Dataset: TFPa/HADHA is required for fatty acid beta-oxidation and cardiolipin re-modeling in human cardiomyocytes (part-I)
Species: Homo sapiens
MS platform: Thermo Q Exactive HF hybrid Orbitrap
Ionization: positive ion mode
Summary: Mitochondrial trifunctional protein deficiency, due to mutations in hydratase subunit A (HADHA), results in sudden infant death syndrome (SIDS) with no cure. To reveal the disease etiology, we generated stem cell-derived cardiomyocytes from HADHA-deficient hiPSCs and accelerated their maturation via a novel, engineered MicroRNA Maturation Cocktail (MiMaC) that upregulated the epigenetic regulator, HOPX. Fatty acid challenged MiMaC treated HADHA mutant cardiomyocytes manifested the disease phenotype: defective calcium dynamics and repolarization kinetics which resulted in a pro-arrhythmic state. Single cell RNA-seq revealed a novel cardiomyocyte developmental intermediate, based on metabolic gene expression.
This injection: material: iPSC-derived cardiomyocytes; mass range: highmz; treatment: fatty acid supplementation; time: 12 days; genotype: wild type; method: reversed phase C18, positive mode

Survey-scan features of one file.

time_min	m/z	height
11.19	1354.2383	1.3e5
11.19	1641.4564	4.7e4
11.19	1406.2690	2.6e5
11.20	1349.2836	4.9e4
11.21	1329.2259	2.5e5
11.21	1401.3142	1.3e5
11.21	1384.2690	6.1e4
11.21	1358.2706	4.7e4
11.21	1328.2223	2.4e5
11.21	1323.2673	9.5e4
11.21	1410.2993	5.4e4
11.21	1640.4519	4.4e4
11.23	1520.3950	3.2e5
11.23	1649.4484	1.0e5
11.23	1494.3783	9.5e4
11.23	1702.5461	7.2e4
11.24	1547.4138	4.2e5
11.24	1468.3626	8.4e4
11.24	1515.4435	4.8e4
11.24	1677.5385	4.7e4
11.25	1546.4106	4.1e5
11.25	1548.4173	2.4e5
11.25	1572.4280	1.5e5
11.25	1728.5625	1.3e5
11.25	1730.5692	9.9e4
11.25	1650.4421	7.7e4
11.25	1646.4483	5.5e4
11.25	1575.4364	4.7e4
11.26	1704.5530	5.1e4
11.26	1573.4312	1.7e5
11.26	1729.5657	1.5e5
11.26	1676.5386	4.4e4
11.26	1206.0259	4.4e4
11.26	1603.5508	4.4e4
11.26	1731.5730	3.8e4
11.26	1780.5944	2.5e5
11.26	1754.5785	2.2e5
11.26	1655.5820	2.0e5
11.26	1608.5055	1.6e5
11.26	1806.6106	1.5e5
